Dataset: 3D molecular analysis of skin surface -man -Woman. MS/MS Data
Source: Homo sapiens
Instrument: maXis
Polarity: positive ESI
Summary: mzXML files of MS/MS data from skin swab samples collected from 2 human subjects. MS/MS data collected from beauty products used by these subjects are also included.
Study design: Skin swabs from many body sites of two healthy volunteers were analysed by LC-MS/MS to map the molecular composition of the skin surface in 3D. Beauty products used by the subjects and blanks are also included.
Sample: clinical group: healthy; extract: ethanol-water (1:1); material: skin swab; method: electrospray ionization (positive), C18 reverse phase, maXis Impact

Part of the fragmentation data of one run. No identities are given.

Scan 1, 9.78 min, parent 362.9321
peak_mz | Relative
:-: | :-:
90.9814 | 18.4
100.9158 | 14.6
138.0148 | 15.6
158.9659 | 65.1
208.7973 | 26.0
221.7811 | 22.2
226.9509 | 100.0
227.9584 | 22.6
342.0683 | 17.0
349.0751 | 17.5
361.1184 | 40.6
361.1844 | 22.2
361.2715 | 17.0
361.3698 | 14.1

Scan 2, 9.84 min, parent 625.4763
peak_mz | Relative
:-: | :-:
90.9784 | 35.7
158.9666 | 37.3
217.1143 | 37.3
226.9559 | 100.0
354.8995 | 36.5
362.9257 | 50.8
394.3642 | 41.3
406.9516 | 57.9
409.3318 | 46.0
451.3941 | 39.7
510.8893 | 37.3
623.0980 | 35.7
623.3578 | 61.9
623.4883 | 56.4

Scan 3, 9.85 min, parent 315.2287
peak_mz | Relative
:-: | :-:
135.0029 | 5.8
161.0206 | 7.4
184.8883 | 4.4
201.8764 | 6.0
220.1865 | 4.5
227.9493 | 5.7
235.8620 | 6.2
260.9432 | 5.0
278.7112 | 4.7
282.6956 | 4.0
295.0782 | 7.4
303.0660 | 4.8
313.2094 | 16.9
315.2244 | 100.0

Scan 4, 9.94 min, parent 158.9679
peak_mz | Relative
:-: | :-:
133.0711 | 56.7
137.0818 | 44.6
144.0821 | 48.7
145.0703 | 56.7
145.9781 | 74.3
146.0845 | 100.0
147.1042 | 50.0
158.9668 | 28.4

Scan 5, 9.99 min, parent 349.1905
peak_mz | Relative
:-: | :-:
129.9878 | 70.9
144.9241 | 60.0
218.1803 | 76.4
235.9417 | 100.0
266.2780 | 67.3
280.0053 | 81.8
304.1517 | 85.5
347.1537 | 98.2
347.1854 | 52.7

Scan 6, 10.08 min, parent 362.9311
peak_mz | Relative
:-: | :-:
158.9657 | 100.0
226.9553 | 78.8
232.0725 | 28.8
250.0932 | 22.0
294.9419 | 38.1
297.0990 | 33.1
328.1384 | 5.1
360.1455 | 24.6
360.3608 | 16.9
361.1284 | 11.9
